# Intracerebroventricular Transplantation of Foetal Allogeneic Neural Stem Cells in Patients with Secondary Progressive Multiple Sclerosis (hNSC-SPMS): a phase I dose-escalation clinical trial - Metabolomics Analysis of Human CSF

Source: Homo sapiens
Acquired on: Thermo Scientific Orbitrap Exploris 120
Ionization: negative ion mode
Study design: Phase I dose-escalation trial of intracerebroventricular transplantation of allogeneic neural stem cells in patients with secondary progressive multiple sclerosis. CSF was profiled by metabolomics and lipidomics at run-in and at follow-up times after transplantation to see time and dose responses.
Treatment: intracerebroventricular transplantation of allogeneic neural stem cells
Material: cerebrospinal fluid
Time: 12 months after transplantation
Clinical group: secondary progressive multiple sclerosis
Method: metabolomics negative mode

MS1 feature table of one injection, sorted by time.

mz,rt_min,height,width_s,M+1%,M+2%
630.9034,0.81,2.3e5,3,-,-
412.9456,0.81,1.9e5,4,-,-
255.1075,0.81,1.7e5,5,-,-
678.8823,0.81,1.5e5,2,-,-
714.8647,0.81,1.1e5,2,-,-
616.9442,0.81,1.1e5,1,-,-
594.9029,0.81,1.0e5,1,-,-
540.9129,0.82,6.8e5,2,-,-
156.9909,0.82,6.5e5,8,-,-
344.9582,0.82,5.4e5,7,-,-
466.9538,0.82,4.9e5,7,-,-
532.9256,0.82,4.1e5,2,-,-
646.8772,0.82,3.7e5,7,-,-
686.8697,0.82,2.6e5,6,-,-
560.9093,0.82,2.0e5,1,-,-
662.8516,0.82,2.0e5,1,-,-
600.9131,0.82,1.8e5,1,-,-
248.9395,0.82,1.8e5,3,-,-
638.8901,0.82,1.7e5,3,-,-
744.8541,0.82,1.5e5,2,-,-
114.9803,0.82,1.3e5,3,-,-
300.9530,0.82,1.2e5,2,-,-
834.8444,0.82,1.1e5,1,-,-
434.9486,0.82,1.1e6,8,9,-
474.9411,0.82,7.2e5,2,-,-
262.9552,0.82,5.8e5,8,-,-
215.0328,0.82,4.5e5,1,-,-
502.9361,0.82,3.9e5,8,-,-
302.9477,0.82,3.6e5,3,-,-
94.9806,0.82,2.4e5,2,-,-
572.9180,0.82,2.2e5,2,-,-
752.8410,0.82,1.7e5,3,-,-
173.0091,0.82,1.4e5,1,-,-
702.8437,0.82,1.3e5,1,-,-
776.8025,0.82,1.2e5,1,-,-
217.0298,0.82,1.2e5,2,-,-
142.9752,0.82,1.1e5,2,-,-
518.9099,0.82,9.8e4,1,-,-
426.9354,0.82,9.8e4,2,-,-
566.8899,0.82,9.6e4,2,-,-
768.8155,0.82,9.5e4,1,-,-
558.9023,0.82,9.3e4,1,-,-
352.9454,0.83,1.3e6,3,7,-
173.1044,0.83,5.0e5,4,-,-
420.9329,0.83,3.6e5,2,-,-
564.8742,0.83,3.6e5,3,-,-
450.9226,0.83,3.3e5,2,-,-
604.8667,0.83,3.1e5,2,-,-
368.9194,0.83,2.9e5,3,-,-
474.8837,0.83,2.4e5,2,-,-
734.7922,0.83,2.3e5,1,-,-
490.9152,0.83,2.3e5,2,-,-
670.8385,0.83,2.3e5,2,-,-
526.8974,0.83,2.2e5,2,-,-
145.0982,0.83,2.1e5,7,-,-
226.9964,0.83,2.1e5,1,-,-
514.8762,0.83,1.9e5,2,-,-
604.8094,0.83,1.7e5,2,-,-
694.7994,0.83,1.6e5,1,-,-
330.9427,0.83,1.4e5,2,-,-
710.8306,0.83,1.4e5,1,-,-
686.8124,0.83,1.3e5,2,-,-
652.7890,0.83,1.3e5,2,-,-
386.9426,0.83,1.3e5,3,-,-
800.7634,0.83,1.2e5,1,-,-
750.7655,0.83,1.2e5,1,-,-
726.8043,0.83,1.1e5,1,-,-
131.0826,0.83,1.0e5,2,-,-
422.9484,0.83,9.8e4,1,-,-
436.9067,0.83,9.3e4,2,-,-
710.7743,0.83,8.7e4,2,-,-
243.0622,0.83,8.3e4,2,-,-
340.9454,0.83,8.2e4,2,-,-
792.7761,0.83,7.7e4,1,-,-
145.0619,0.83,7.3e4,8,-,-
590.8508,0.83,6.8e4,2,-,-
882.7663,0.83,6.3e4,2,-,-
392.9380,0.83,9.5e5,2,-,-
458.9098,0.83,6.0e5,3,-,-
272.9581,0.83,6.0e5,3,-,-
244.9631,0.83,4.7e5,3,-,-
588.8354,0.83,3.8e5,2,-,-
498.9024,0.83,3.7e5,3,-,-
334.8962,0.83,3.6e5,3,-,-
286.9164,0.83,3.4e5,4,-,-
612.7966,0.83,3.0e5,2,-,-
326.9089,0.83,2.5e5,3,-,-
408.9120,0.83,2.4e5,3,-,-
460.9255,0.83,2.3e5,2,-,-
546.8248,0.83,1.8e5,2,-,-
628.8279,0.83,1.8e5,2,-,-
444.8942,0.83,1.7e5,2,-,-
718.7612,0.83,1.6e5,2,-,-
556.8869,0.83,1.5e5,2,-,-
484.8867,0.83,1.5e5,2,-,-
550.8583,0.83,1.5e5,1,-,-
580.8479,0.83,1.4e5,2,-,-
824.7250,0.83,1.3e5,2,-,-
620.8403,0.83,1.2e5,2,-,-
538.8374,0.83,1.2e5,2,-,-
144.9754,0.83,1.1e5,5,-,-
628.7704,0.83,1.1e5,2,-,-
416.8419,0.83,9.8e4,2,-,-
288.9320,0.83,9.5e4,2,-,-
734.7347,0.83,9.4e4,1,-,-
522.8062,0.83,9.3e4,2,-,-
816.7949,0.83,8.7e4,1,-,-
456.8343,0.83,7.5e4,2,-,-
758.7525,0.83,6.9e4,2,-,-
310.9350,0.83,1.2e6,3,-,-
416.8992,0.83,4.7e5,2,-,-
482.8710,0.83,3.9e5,2,-,-
268.9244,0.83,3.2e5,2,-,-
338.9298,0.83,3.1e5,3,-,-
522.8636,0.83,3.1e5,2,-,-
378.9223,0.83,2.6e5,2,-,-
506.8321,0.83,2.0e5,2,-,-
392.8807,0.83,1.8e5,3,-,-
296.9193,0.83,1.8e5,2,-,-
432.8732,0.83,1.6e5,2,-,-
498.8451,0.83,1.4e5,2,-,-
344.9323,0.83,1.3e5,3,-,-
362.8911,0.83,1.2e5,2,-,-
350.8701,0.83,1.1e5,2,-,-
410.9039,0.83,1.1e5,3,-,-
644.8019,0.83,1.1e5,2,-,-
218.9499,0.83,9.4e4,3,-,-
354.9038,0.83,9.3e4,2,-,-
230.9475,0.83,8.5e4,2,-,-
562.7988,0.83,7.2e4,1,-,-
930.6887,0.83,6.6e4,2,-,-
468.8553,0.83,6.5e4,1,-,-
180.9521,0.83,6.4e4,4,-,-
840.6987,0.83,6.3e4,2,-,-
162.9601,0.84,1.2e6,4,-,-
228.9318,0.84,9.2e5,3,-,-
376.9066,0.84,7.1e5,3,-,-
100.9856,0.84,6.1e5,12,-,-
190.9550,0.84,4.9e5,4,-,-
220.9446,0.84,4.3e5,4,-,-
400.8679,0.84,3.4e5,2,-,-
294.9036,0.84,2.5e5,3,-,-
256.9267,0.84,2.4e5,3,-,-
262.9293,0.84,2.3e5,4,-,-
244.9058,0.84,2.2e5,3,-,-
304.9399,0.84,1.9e5,3,-,-
440.8604,0.84,1.5e5,2,-,-
368.8935,0.84,1.1e5,2,-,-
206.9289,0.84,9.5e4,2,-,-
182.9232,0.84,9.2e4,4,-,-
312.9143,0.84,8.5e4,3,-,-
402.8834,0.84,8.4e4,2,-,-
264.9263,0.84,7.5e4,4,-,-
195.0864,0.84,7.3e4,3,-,-
202.9526,0.84,6.0e4,1,-,-
188.9393,0.84,3.8e5,4,-,-
206.9499,0.84,1.6e5,3,-,-
246.8980,0.84,9.1e4,4,-,-
450.8966,0.84,8.1e4,3,-,-
220.9187,0.84,6.5e4,4,-,-
180.9262,0.85,2.2e5,4,-,-
122.9676,0.85,2.1e5,5,-,-
74.9619,0.85,1.6e5,8,-,-
178.9340,0.85,1.3e5,4,-,-
166.9574,0.85,7.2e4,4,-,-
328.9012,0.85,1.4e5,4,-,-
140.9782,0.85,1.3e5,4,-,-
224.9338,0.85,1.1e5,4,-,-
198.9627,0.85,6.2e4,4,-,-
222.9368,0.86,3.6e5,4,-,-
156.9650,0.86,8.9e4,5,-,-
147.9589,0.86,1.1e5,78,-,-
184.9680,0.86,7.7e4,4,-,-
148.0438,0.87,9.2e4,2,-,-
197.0680,0.88,6.3e4,2,-,-
151.0262,0.89,5.6e5,1,-,-
262.0697,0.89,1.9e5,1,-,-
202.0486,0.89,1.2e5,1,-,-
284.0517,0.89,7.7e4,1,-,-
248.0540,0.89,6.9e4,1,-,-
243.0623,0.89,5.1e5,1,9,-
96.9697,0.89,1.5e5,41,-,-
135.0313,0.89,1.5e5,1,-,-
131.0714,0.89,1.2e5,1,-,-
173.9867,0.89,7.5e4,1,-,-
170.0799,0.90,2.6e5,2,-,-
279.0390,0.90,1.5e5,1,-,-
252.0829,0.90,8.5e4,2,-,-
212.0904,0.90,4.4e5,2,9,-
98.0248,0.90,1.8e5,14,-,-
115.0401,0.90,1.8e5,8,-,-
198.0747,0.90,1.1e5,2,-,-
188.0460,0.90,8.7e4,2,-,-
134.8947,0.91,7.6e5,18,-,-
170.0823,0.92,2.9e5,2,9,-
136.8917,0.92,2.7e5,16,-,-
135.8948,0.92,8.9e4,16,-,-
195.9059,0.93,9.4e4,11,14,-
194.9059,0.95,6.1e5,11,-,-
114.9341,0.95,9.2e4,12,-,-
